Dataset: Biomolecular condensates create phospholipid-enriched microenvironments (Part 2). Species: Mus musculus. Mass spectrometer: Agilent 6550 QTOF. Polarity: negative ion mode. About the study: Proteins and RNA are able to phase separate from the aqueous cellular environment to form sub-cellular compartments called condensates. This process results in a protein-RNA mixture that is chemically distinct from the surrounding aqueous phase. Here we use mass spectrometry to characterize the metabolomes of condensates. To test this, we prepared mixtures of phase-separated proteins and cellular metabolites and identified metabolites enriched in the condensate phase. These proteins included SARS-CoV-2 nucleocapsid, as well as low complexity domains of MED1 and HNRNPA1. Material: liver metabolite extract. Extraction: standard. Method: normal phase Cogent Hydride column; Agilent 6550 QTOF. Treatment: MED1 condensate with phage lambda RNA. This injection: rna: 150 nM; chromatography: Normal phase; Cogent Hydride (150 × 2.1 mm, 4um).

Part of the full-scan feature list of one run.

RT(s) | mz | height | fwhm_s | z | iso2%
8 | 1026.939 | 3.3e3 | 10 | - | -
16 | 1088.922 | 2.6e3 | 14 | - | -
19 | 994.936 | 2.6e3 | 19 | - | -
20 | 1021.958 | 2.1e3 | 16 | - | -
20 | 1265.979 | 1.9e3 | 19 | - | -
23 | 1038.925 | 2.2e3 | 22 | - | -
27 | 824.980 | 2.6e3 | 26 | - | -
27 | 1138.919 | 1.8e3 | 11 | - | -
28 | 838.938 | 3.2e3 | 11 | - | -
36 | 139.003 | 3.1e4 | 14 | - | -
36 | 389.077 | 4.3e4 | 13 | - | -
36 | 324.032 | 4.2e4 | 15 | - | -
36 | 266.030 | 4.2e4 | 11 | - | -
36 | 102.020 | 4.0e4 | 10 | - | -
36 | 121.030 | 4.0e4 | 15 | - | -
36 | 356.009 | 3.9e4 | 14 | - | -
36 | 160.025 | 3.8e4 | 10 | - | -
36 | 174.041 | 3.8e4 | 14 | - | -
36 | 288.007 | 3.5e4 | 14 | - | -
36 | 286.998 | 2.9e4 | 14 | - | -
38 | 132.031 | 3.3e4 | 14 | - | -
38 | 537.637 | 2.8e4 | 12 | - | -
38 | 352.005 | 2.6e4 | 14 | - | -
38 | 374.010 | 2.3e4 | 14 | - | -
39 | 218.989 | 3.9e4 | 16 | - | -
39 | 331.037 | 3.2e4 | 15 | - | -
39 | 539.942 | 3.0e4 | 12 | - | -
39 | 257.036 | 2.4e4 | 14 | - | -
39 | 348.003 | 2.1e4 | 14 | - | -
39 | 698.011 | 2.4e4 | 14 | - | -
39 | 669.036 | 2.1e4 | 10 | - | -
40 | 555.915 | 4.4e4 | 13 | - | -
40 | 433.011 | 2.8e4 | 12 | - | -
40 | 389.012 | 2.7e4 | 11 | - | -
40 | 129.056 | 2.7e4 | 11 | - | -
40 | 417.010 | 2.4e4 | 11 | - | -
40 | 212.981 | 2.4e4 | 10 | - | -
40 | 355.004 | 2.0e4 | 9 | - | -
41 | 180.990 | 4.5e4 | 16 | - | -
41 | 326.991 | 4.4e4 | 17 | - | -
41 | 333.032 | 3.6e4 | 7 | - | -
41 | 259.002 | 3.5e4 | 16 | - | -
41 | 408.998 | 3.4e4 | 15 | - | -
41 | 508.047 | 2.8e4 | 9 | - | -
41 | 238.996 | 2.2e4 | 8 | - | -
41 | 60.017 | 2.2e4 | 14 | - | -
41 | 115.040 | 1.8e4 | 8 | - | -
42 | 230.989 | 4.4e4 | 16 | - | -
42 | 391.093 | 3.1e4 | 14 | - | -
42 | 238.980 | 2.8e4 | 12 | - | -
42 | 449.000 | 2.8e4 | 10 | - | -
42 | 423.008 | 2.6e4 | 15 | - | -
42 | 325.045 | 2.6e4 | 10 | - | -
42 | 204.991 | 2.6e4 | 11 | - | -
42 | 236.921 | 2.5e4 | 9 | - | -
42 | 459.001 | 2.5e4 | 10 | - | -
42 | 205.011 | 2.4e4 | 10 | - | -
42 | 363.005 | 2.3e4 | 9 | - | -
42 | 190.998 | 2.3e4 | 9 | - | -
42 | 371.002 | 2.2e4 | 8 | - | -
42 | 337.003 | 2.1e4 | 8 | - | -
42 | 381.007 | 2.0e4 | 9 | - | -
42 | 563.576 | 2.0e4 | 8 | - | -
42 | 182.990 | 1.9e4 | 8 | - | -
42 | 447.012 | 1.8e4 | 7 | - | -
42 | 248.016 | 1.8e4 | 8 | - | -
42 | 549.016 | 1.8e4 | 7 | - | -
42 | 243.160 | 1.7e4 | 6 | - | -
42 | 507.015 | 1.7e4 | 7 | - | -
42 | 416.017 | 1.6e4 | 7 | - | -
42 | 595.020 | 1.6e4 | 7 | - | -
43 | 295.890 | 4.5e4 | 12 | - | -
43 | 185.155 | 4.5e4 | 13 | - | -
43 | 34.968 | 4.3e4 | 15 | - | -
43 | 351.048 | 3.8e4 | 11 | - | -
43 | 270.991 | 3.4e4 | 15 | - | -
43 | 373.010 | 3.3e4 | 13 | - | -
43 | 304.999 | 2.4e4 | 8 | - | -
43 | 307.002 | 2.2e4 | 9 | - | -
43 | 188.000 | 2.2e4 | 10 | - | -
43 | 264.999 | 2.0e4 | 9 | - | -
43 | 467.009 | 1.9e4 | 9 | - | -
43 | 481.014 | 1.8e4 | 8 | - | -
43 | 445.010 | 1.8e4 | 8 | - | -
43 | 515.013 | 1.8e4 | 7 | - | -
43 | 535.014 | 1.7e4 | 8 | - | -
43 | 591.607 | 1.7e4 | 7 | - | -
43 | 103.004 | 1.7e4 | 7 | - | -
43 | 128.997 | 1.6e4 | 7 | - | -
43 | 394.013 | 1.6e4 | 7 | - | -
44 | 199.171 | 4.5e4 | 13 | - | -
44 | 213.186 | 4.4e4 | 13 | - | -
44 | 297.280 | 4.2e4 | 12 | - | -
44 | 242.988 | 4.0e4 | 16 | - | -
44 | 396.865 | 3.9e4 | 10 | - | -
44 | 379.252 | 3.9e4 | 12 | - | -
44 | 187.073 | 3.7e4 | 13 | - | -
44 | 359.000 | 3.6e4 | 14 | - | -
44 | 92.996 | 3.3e4 | 16 | - | -
44 | 313.900 | 3.1e4 | 10 | - | -
44 | 376.992 | 3.1e4 | 12 | - | -
44 | 285.003 | 2.9e4 | 12 | - | -
44 | 381.374 | 2.9e4 | 11 | - | -
44 | 493.499 | 2.8e4 | 10 | - | -
44 | 441.004 | 2.6e4 | 15 | - | -
44 | 335.003 | 2.5e4 | 9 | - | -
44 | 423.420 | 2.5e4 | 9 | - | -
44 | 479.484 | 2.5e4 | 9 | - | -
44 | 549.560 | 2.4e4 | 9 | - | -
44 | 535.544 | 2.3e4 | 9 | - | -
44 | 517.014 | 2.2e4 | 9 | - | -
44 | 426.998 | 2.2e4 | 8 | - | -
44 | 36.965 | 2.2e4 | 9 | - | -
44 | 132.954 | 2.1e4 | 9 | - | -
44 | 213.150 | 2.1e4 | 8 | - | -
44 | 185.118 | 2.0e4 | 9 | - | -
44 | 135.971 | 1.9e4 | 8 | - | -
44 | 241.181 | 1.8e4 | 5 | - | -
44 | 320.006 | 1.8e4 | 7 | - | -
44 | 489.015 | 1.6e4 | 5 | - | -
44 | 597.018 | 1.5e4 | 5 | - | -
45 | 226.996 | 4.4e4 | 16 | - | -
45 | 351.017 | 4.3e4 | 9 | - | -
45 | 361.997 | 4.2e4 | 15 | - | -
45 | 129.092 | 3.9e4 | 13 | - | -
45 | 311.295 | 3.7e4 | 11 | - | -
45 | 208.935 | 3.6e4 | 10 | - | -
45 | 325.311 | 3.6e4 | 11 | - | -
45 | 176.999 | 3.4e4 | 16 | - | -
45 | 302.997 | 3.4e4 | 15 | - | -
45 | 118.928 | 3.3e4 | 15 | - | -
45 | 353.342 | 3.2e4 | 11 | - | -
45 | 257.925 | 3.2e4 | 11 | - | -
45 | 331.024 | 3.2e4 | 9 | - | -
45 | 367.003 | 3.0e4 | 15 | - | -
45 | 339.327 | 3.0e4 | 10 | - | -
45 | 276.932 | 3.0e4 | 11 | - | -
45 | 503.009 | 2.9e4 | 11 | 1 | 80
45 | 171.103 | 2.8e4 | 9 | - | -
45 | 409.405 | 2.8e4 | 10 | - | -
45 | 490.802 | 2.8e4 | 8 | - | -
45 | 367.358 | 2.8e4 | 10 | - | -
45 | 142.995 | 2.7e4 | 15 | - | -
45 | 395.389 | 2.7e4 | 9 | - | -
45 | 146.988 | 2.7e4 | 14 | - | -
45 | 127.002 | 2.7e4 | 15 | - | -
45 | 115.076 | 2.7e4 | 11 | - | -
45 | 507.514 | 2.7e4 | 9 | - | -
45 | 437.436 | 2.6e4 | 9 | - | -
45 | 280.989 | 2.6e4 | 9 | - | -
45 | 455.009 | 2.5e4 | 10 | - | -
45 | 521.529 | 2.4e4 | 9 | - | -
45 | 474.842 | 2.4e4 | 7 | - | -
45 | 289.001 | 2.3e4 | 10 | - | -
45 | 259.921 | 2.3e4 | 8 | - | -
45 | 199.134 | 2.1e4 | 9 | - | -
45 | 187.097 | 2.1e4 | 7 | - | -
45 | 269.212 | 2.1e4 | 8 | - | -
45 | 157.088 | 2.1e4 | 8 | - | -
45 | 523.012 | 2.0e4 | 9 | - | -
45 | 531.017 | 2.0e4 | 9 | - | -
45 | 302.009 | 2.0e4 | 9 | - | -
45 | 296.888 | 2.0e4 | 7 | - | -
45 | 227.165 | 1.9e4 | 8 | - | -
45 | 419.010 | 1.9e4 | 9 | - | -
45 | 255.197 | 1.9e4 | 6 | - | -
45 | 350.914 | 1.9e4 | 8 | - | -
45 | 379.007 | 1.9e4 | 6 | - | -
45 | 581.011 | 1.8e4 | 7 | - | -
45 | 270.004 | 1.8e4 | 9 | - | -
45 | 397.006 | 1.8e4 | 8 | - | -
45 | 529.015 | 1.8e4 | 7 | - | -
45 | 443.013 | 1.8e4 | 7 | - | -
45 | 463.013 | 1.8e4 | 6 | - | -
45 | 384.013 | 1.8e4 | 8 | - | -
45 | 605.623 | 1.8e4 | 7 | - | -
45 | 495.016 | 1.8e4 | 6 | - | -
45 | 247.941 | 1.8e4 | 7 | - | -
45 | 387.007 | 1.8e4 | 5 | - | -
45 | 260.920 | 1.7e4 | 6 | - | -
45 | 390.019 | 1.7e4 | 8 | - | -
45 | 72.993 | 1.7e4 | 8 | - | -
45 | 543.019 | 1.7e4 | 6 | - | -
45 | 365.009 | 1.7e4 | 6 | - | -
45 | 587.016 | 1.6e4 | 6 | - | -
45 | 370.010 | 1.6e4 | 6 | - | -
45 | 567.014 | 1.6e4 | 7 | - | -
45 | 611.018 | 1.6e4 | 5 | - | -
45 | 407.012 | 1.6e4 | 5 | - | -
45 | 218.007 | 1.6e4 | 4 | - | -
45 | 589.020 | 1.6e4 | 6 | - | -
45 | 539.019 | 1.6e4 | 5 | - | -
45 | 284.012 | 1.6e4 | 5 | - | -
45 | 466.016 | 1.6e4 | 6 | - | -
45 | 501.016 | 1.6e4 | 7 | - | -
45 | 623.017 | 1.6e4 | 4 | - | -
45 | 577.020 | 1.5e4 | 6 | - | -
45 | 591.017 | 1.5e4 | 5 | - | -
45 | 579.019 | 1.5e4 | 6 | - | -
45 | 613.021 | 1.5e4 | 5 | - | -
45 | 498.019 | 1.5e4 | 5 | - | -
45 | 484.015 | 1.5e4 | 5 | - | -
45 | 210.932 | 1.4e4 | 5 | - | -
45 | 156.945 | 1.4e4 | 5 | - | -
46 | 218.079 | 4.5e4 | 12 | - | -
46 | 294.983 | 4.5e4 | 15 | - | -
46 | 273.073 | 4.5e4 | 13 | - | -
46 | 309.000 | 3.9e4 | 15 | - | -
46 | 170.991 | 3.9e4 | 21 | - | -
46 | 369.005 | 3.1e4 | 15 | - | -
46 | 247.094 | 2.9e4 | 10 | - | -
46 | 465.467 | 2.7e4 | 9 | - | -
46 | 131.035 | 2.6e4 | 9 | - | -
46 | 451.451 | 2.6e4 | 9 | - | -
46 | 339.009 | 2.2e4 | 10 | - | -
46 | 385.005 | 2.2e4 | 10 | - | -
46 | 202.998 | 2.2e4 | 10 | - | -
46 | 431.007 | 2.1e4 | 9 | - | -
46 | 435.008 | 2.1e4 | 9 | - | -
46 | 206.998 | 2.0e4 | 8 | - | -
46 | 101.002 | 2.0e4 | 8 | - | -
46 | 565.018 | 2.0e4 | 8 | - | -
46 | 485.010 | 1.9e4 | 7 | - | -
46 | 487.017 | 1.9e4 | 9 | - | -
46 | 383.009 | 1.9e4 | 7 | - | -
46 | 469.009 | 1.8e4 | 8 | - | -
46 | 453.008 | 1.8e4 | 8 | - | -
46 | 451.011 | 1.8e4 | 7 | - | -
46 | 519.015 | 1.8e4 | 7 | - | -
46 | 477.009 | 1.8e4 | 6 | - | -
46 | 511.012 | 1.8e4 | 8 | - | -
46 | 551.017 | 1.8e4 | 6 | - | -
46 | 375.008 | 1.8e4 | 7 | - | -
46 | 479.014 | 1.8e4 | 8 | - | -
46 | 599.018 | 1.8e4 | 6 | - | -
46 | 292.011 | 1.8e4 | 5 | - | -
46 | 402.010 | 1.7e4 | 7 | - | -
46 | 471.011 | 1.7e4 | 7 | - | -
46 | 434.013 | 1.7e4 | 7 | - | -
46 | 533.016 | 1.7e4 | 7 | - | -
46 | 573.015 | 1.7e4 | 7 | - | -
46 | 483.014 | 1.7e4 | 7 | - | -
46 | 457.013 | 1.7e4 | 7 | - | -
46 | 429.012 | 1.7e4 | 6 | - | -
46 | 139.999 | 1.7e4 | 7 | - | -
46 | 465.012 | 1.6e4 | 7 | - | -
46 | 561.018 | 1.6e4 | 7 | - | -
46 | 674.034 | 1.6e4 | 5 | - | -
46 | 619.022 | 1.6e4 | 6 | - | -
46 | 516.018 | 1.5e4 | 6 | - | -
46 | 545.016 | 1.5e4 | 5 | - | -
46 | 637.022 | 1.4e4 | 6 | - | -
46 | 593.020 | 1.4e4 | 5 | - | -
46 | 527.010 | 1.4e4 | 5 | - | -
47 | 99.009 | 4.2e4 | 15 | - | -
47 | 89.025 | 3.5e4 | 13 | - | -
47 | 463.187 | 2.9e4 | 11 | - | -
47 | 399.009 | 2.1e4 | 9 | - | -
47 | 236.106 | 2.1e4 | 8 | - | -
47 | 319.003 | 2.0e4 | 9 | - | -
47 | 403.007 | 2.0e4 | 9 | - | -
47 | 499.013 | 2.0e4 | 8 | - | -
47 | 413.010 | 1.9e4 | 7 | - | -
47 | 497.014 | 1.9e4 | 7 | - | -
47 | 541.007 | 1.8e4 | 6 | - | -
47 | 143.080 | 1.8e4 | 8 | - | -
47 | 555.015 | 1.8e4 | 7 | - | -
47 | 537.016 | 1.8e4 | 7 | - | -
47 | 521.015 | 1.7e4 | 5 | - | -
47 | 461.015 | 1.7e4 | 7 | - | -
47 | 563.020 | 1.6e4 | 6 | - | -
47 | 557.020 | 1.6e4 | 6 | - | -
47 | 493.014 | 1.6e4 | 6 | - | -
50 | 342.945 | 3.5e4 | 7 | - | -
50 | 126.905 | 3.1e4 | 12 | - | -
51 | 451.953 | 4.1e4 | 8 | - | -
51 | 602.274 | 3.7e4 | 13 | - | -
51 | 209.085 | 2.8e4 | 6 | - | -
52 | 136.892 | 4.5e4 | 7 | - | -
52 | 689.001 | 3.0e4 | 9 | - | -
54 | 591.339 | 4.1e4 | 13 | - | -
54 | 605.355 | 3.4e4 | 12 | - | -
56 | 679.406 | 4.3e4 | 16 | 1 | -
56 | 212.981 | 2.5e4 | 19 | - | -
57 | 577.323 | 3.9e4 | 13 | - | -
57 | 245.987 | 2.0e4 | 28 | - | -
57 | 560.229 | 1.3e4 | 12 | - | -
58 | 629.294 | 1.1e4 | 7 | - | -
59 | 743.401 | 2.1e4 | 14 | 1 | -
59 | 256.983 | 9.8e3 | 5 | - | -
60 | 667.390 | 2.7e4 | 16 | 1 | -
60 | 729.385 | 2.3e4 | 15 | 1 | -
60 | 441.253 | 1.4e4 | 8 | - | -
60 | 635.348 | 1.1e4 | 9 | - | -
60 | 343.005 | 9.2e3 | 7 | - | -
61 | 323.129 | 2.7e4 | 15 | - | -
61 | 757.416 | 1.3e4 | 8 | - | -
61 | 486.135 | 1.1e4 | 11 | - | -
61 | 575.246 | 1.0e4 | 10 | - | -
61 | 500.151 | 9.9e3 | 10 | - | -
61 | 687.369 | 8.9e3 | 9 | - | -
61 | 292.008 | 8.8e3 | 5 | - | -
61 | 616.287 | 8.0e3 | 4 | - | -
61 | 577.022 | 8.0e3 | 6 | - | -
62 | 181.993 | 2.0e4 | 14 | - | -
62 | 152.987 | 1.4e4 | 11 | - | -
62 | 190.999 | 1.1e4 | 8 | - | -
62 | 856.037 | 8.0e3 | 7 | - | -
63 | 595.313 | 2.3e4 | 14 | 1 | -
63 | 695.412 | 1.9e4 | 11 | - | -
63 | 673.356 | 1.8e4 | 11 | - | -
63 | 300.154 | 1.7e4 | 11 | - | -
63 | 513.165 | 1.5e4 | 13 | - | -
63 | 255.986 | 1.4e4 | 8 | - | -
63 | 307.157 | 1.2e4 | 11 | - | -
63 | 449.099 | 1.1e4 | 8 | - | -
63 | 459.002 | 1.0e4 | 7 | - | -
63 | 646.324 | 9.2e3 | 7 | - | -
63 | 747.032 | 9.1e3 | 7 | - | -
63 | 788.033 | 8.1e3 | 6 | - | -
64 | 689.331 | 4.0e4 | 14 | 1 | -
64 | 703.347 | 1.9e4 | 11 | - | -
64 | 236.097 | 1.2e4 | 11 | - | -
64 | 882.040 | 8.0e3 | 8 | - | -
64 | 290.099 | 7.8e3 | 6 | - | -
65 | 982.998 | 2.6e4 | 23 | - | -
65 | 659.340 | 2.1e4 | 12 | - | -
65 | 681.400 | 2.1e4 | 13 | - | -
65 | 471.118 | 1.6e4 | 12 | - | -
65 | 263.071 | 8.9e3 | 8 | - | -
65 | 842.036 | 7.9e3 | 7 | - | -
66 | 661.300 | 4.5e4 | 13 | 1 | 24
66 | 440.148 | 2.1e4 | 13 | - | -
66 | 234.989 | 1.5e4 | 9 | - | -
66 | 324.173 | 1.1e4 | 8 | - | -
66 | 508.042 | 9.2e3 | 6 | - | -
66 | 591.016 | 8.8e3 | 8 | - | -
66 | 424.009 | 8.4e3 | 8 | - | -
66 | 612.023 | 8.4e3 | 8 | - | -
66 | 898.043 | 8.3e3 | 5 | - | -
67 | 295.137 | 2.3e4 | 19 | - | -
67 | 410.162 | 1.5e4 | 10 | - | -
67 | 270.981 | 1.4e4 | 7 | - | -
67 | 382.131 | 1.0e4 | 5 | - | -
67 | 919.039 | 9.1e3 | 5 | - | -
68 | 398.102 | 2.7e4 | 10 | - | -
68 | 146.967 | 2.7e4 | 15 | - | -
68 | 396.146 | 2.4e4 | 11 | - | -
68 | 647.286 | 2.2e4 | 12 | 1 | -
68 | 499.102 | 1.6e4 | 16 | - | -
68 | 427.179 | 1.6e4 | 10 | - | -
68 | 709.428 | 1.4e4 | 11 | - | -
68 | 826.036 | 9.3e3 | 10 | - | -
68 | 135.971 | 9.2e3 | 5 | - | -
69 | 162.940 | 4.0e4 | 9 | - | -
69 | 273.006 | 2.5e4 | 21 | - | -
69 | 348.898 | 2.2e4 | 4 | - | -
71 | 294.987 | 4.5e4 | 34 | - | -
71 | 358.997 | 4.4e4 | 33 | - | -
71 | 270.990 | 4.3e4 | 4 | - | -
71 | 218.988 | 4.0e4 | 32 | - | -
71 | 140.987 | 3.8e4 | 4 | - | -
71 | 408.996 | 3.6e4 | 34 | - | -
71 | 441.003 | 3.0e4 | 122 | - | -
71 | 242.992 | 2.8e4 | 31 | - | -
71 | 182.012 | 2.7e4 | 4 | - | -
71 | 423.008 | 2.7e4 | 33 | - | -
71 | 169.017 | 2.6e4 | 6 | - | -
71 | 473.008 | 2.5e4 | 34 | - | -
71 | 523.009 | 2.5e4 | 34 | - | -
71 | 458.998 | 2.4e4 | 36 | - | -
71 | 623.013 | 2.4e4 | 29 | 1 | -
71 | 505.011 | 2.3e4 | 35 | - | -
71 | 304.997 | 2.3e4 | 8 | - | -
71 | 537.015 | 2.2e4 | 34 | - | -
71 | 587.016 | 2.2e4 | 35 | - | -
71 | 563.016 | 2.1e4 | 34 | - | -
71 | 455.009 | 2.1e4 | 35 | - | -
71 | 426.993 | 2.1e4 | 27 | - | -
71 | 541.007 | 2.0e4 | 35 | - | -
71 | 637.019 | 2.0e4 | 35 | - | -
71 | 399.009 | 2.0e4 | 32 | - | -
71 | 292.990 | 1.9e4 | 15 | - | -
71 | 573.012 | 1.9e4 | 81 | - | -
71 | 519.013 | 1.9e4 | 71 | - | -
71 | 355.002 | 1.9e4 | 20 | - | -
71 | 419.007 | 1.9e4 | 34 | - | -
71 | 287.001 | 1.9e4 | 24 | - | -
71 | 569.016 | 1.8e4 | 35 | - | -
71 | 337.005 | 1.8e4 | 34 | - | -
71 | 155.000 | 1.8e4 | 7 | - | -
71 | 437.008 | 1.8e4 | 81 | - | -
71 | 551.015 | 1.8e4 | 82 | - | -
71 | 357.006 | 1.7e4 | 35 | - | -
71 | 274.999 | 1.7e4 | 48 | - | -
71 | 597.017 | 1.7e4 | 39 | - | -
71 | 469.011 | 1.7e4 | 39 | - | -
71 | 639.022 | 1.7e4 | 37 | - | -
71 | 527.012 | 1.7e4 | 36 | - | -
71 | 679.021 | 1.6e4 | 39 | - | -
